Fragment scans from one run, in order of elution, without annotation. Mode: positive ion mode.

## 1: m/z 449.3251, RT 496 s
165.091 95
377.203 91
380.840 100
432.336 11
447.256 57

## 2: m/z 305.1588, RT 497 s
140.079 9
162.911 8
246.996 2
270.848 6
275.124 5
280.905 8
281.907 8
288.885 8
305.158 100

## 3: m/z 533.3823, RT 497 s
132.987 5
133.088 7
146.987 1
227.133 9
244.884 5
293.094 9
339.294 4
342.330 1
356.252 4
383.823 4
400.839 3
404.809 4
421.247 6
457.196 4
475.439 2
476.870 10
488.811 4
490.780 3
491.397 4
530.359 3
530.429 6
531.353 1
531.426 5
533.379 100

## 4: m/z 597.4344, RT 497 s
129.010 11
230.273 2
253.074 14
255.238 7
283.261 10
327.233 8
352.226 9
366.249 9
466.792 11
480.798 4
504.851 8
505.147 8
518.834 12
536.790 7
541.702 8
544.981 2
561.723 9
567.393 8
595.378 16
597.436 100

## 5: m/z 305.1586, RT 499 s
111.000 2
163.910 7
263.904 6
265.035 4
265.890 5
281.913 8
305.157 100

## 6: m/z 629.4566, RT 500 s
240.883 10
251.136 9
254.014 7
267.203 8
309.272 11
393.291 5
404.814 10
413.265 7
413.282 6
430.252 6
498.786 5
518.771 6
536.892 6
541.747 7
549.006 6
563.484 5
570.321 17
614.912 10
614.988 8
622.662 6
625.405 12
626.377 11
626.450 12
626.842 7
627.340 8
627.453 5
627.484 10
629.464 100

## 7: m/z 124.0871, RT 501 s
123.092 6
124.037 14
124.087 100

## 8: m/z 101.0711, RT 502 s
101.074 100
101.176 26

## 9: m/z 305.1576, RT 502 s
163.146 7
180.079 9
239.024 7
265.895 13
288.891 6
305.158 100

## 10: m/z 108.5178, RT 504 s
89.583 100
92.134 100

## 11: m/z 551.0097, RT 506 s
93.930 6
95.085 40
115.965 22
147.097 11
171.003 26
232.133 34
258.188 25
300.876 7
313.091 31
339.948 18
347.846 17
354.661 12
415.258 12
428.796 20
453.941 21
462.826 12
498.794 18
529.607 4
535.748 16
537.003 100
537.990 19
540.000 36
548.478 74
549.472 49

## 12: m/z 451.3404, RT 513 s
267.099 34
268.263 26
282.821 16
327.210 17
384.828 30
385.734 18
387.859 18
390.881 11
418.797 20
425.072 4
451.340 100

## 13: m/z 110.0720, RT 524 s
108.519 22
110.073 100

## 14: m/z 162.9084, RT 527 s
114.955 55
123.094 100
134.988 84
143.043 85

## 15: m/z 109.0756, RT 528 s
108.517 35
109.077 100

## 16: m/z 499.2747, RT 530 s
158.959 16
226.952 19
284.793 19
286.808 11
286.827 10
300.887 16
302.818 16
342.798 21
356.884 11
400.814 18
434.881 13
499.275 100

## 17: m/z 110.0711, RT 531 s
109.074 100
110.071 95

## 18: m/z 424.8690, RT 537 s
177.173 31
180.923 22
197.121 18
222.908 51
240.917 50
265.145 28
342.844 100
344.853 30
354.976 17
360.858 45
360.924 16
361.876 34
362.882 28
366.796 8
376.897 30
393.405 8
394.699 36
422.997 31

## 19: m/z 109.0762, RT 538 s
109.078 100
109.416 5

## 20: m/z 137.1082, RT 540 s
136.069 84
136.114 55
137.091 100
137.105 52

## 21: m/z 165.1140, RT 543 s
111.119 27
124.091 61
125.081 27
125.109 29
148.089 26
165.111 100

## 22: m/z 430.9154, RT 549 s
132.992 17
193.154 4
226.954 100
278.895 5
294.943 21
300.886 70
323.891 16
358.890 15
385.230 15
386.894 13
428.335 10

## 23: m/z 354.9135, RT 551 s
80.948 30
90.972 11
116.899 8
193.994 8
218.956 56
220.940 35
222.908 100
240.913 52
280.911 26
284.809 50
308.931 35
320.857 38
325.170 24
338.865 67
353.207 26
353.264 11

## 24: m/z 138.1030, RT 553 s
80.949 47
80.966 28
138.105 100

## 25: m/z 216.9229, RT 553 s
200.930 100

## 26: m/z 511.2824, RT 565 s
107.988 12
142.939 100
144.933 18
157.014 9
160.956 15
172.983 8
180.984 11
240.915 8
244.890 11
262.776 7
283.178 10
300.884 9
376.862 12
400.854 7
422.831 7
437.244 7
466.776 3
469.380 7
471.377 10
509.412 5
511.282 34

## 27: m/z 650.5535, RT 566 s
164.919 24
164.951 10
198.147 13
232.909 39
234.902 13
316.099 8
334.268 11
370.868 8
402.329 18
404.814 11
421.816 8
485.298 8
511.279 13
512.272 8
520.797 13
530.440 8
602.886 12
628.739 12
629.098 11
638.448 9
647.265 16
647.390 10
647.440 11
648.074 12
648.258 8
648.458 21
648.818 8
650.548 100

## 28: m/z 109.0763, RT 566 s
108.079 13
109.076 100
109.101 12

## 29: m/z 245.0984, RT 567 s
90.980 25
227.110 20
229.104 24
245.100 100

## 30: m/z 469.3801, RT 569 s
184.886 9
287.183 10
288.018 10
334.806 7
400.985 13
402.812 8
422.795 10
424.778 8
469.380 100

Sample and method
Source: Homo sapiens
Mass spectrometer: maXis
Sample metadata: extract: ethanol-water 1:1; method: C18 reverse phase, ESI positive, maXis; material: facial skin swab; clinical group: healthy
Data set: Shiseido skin samples
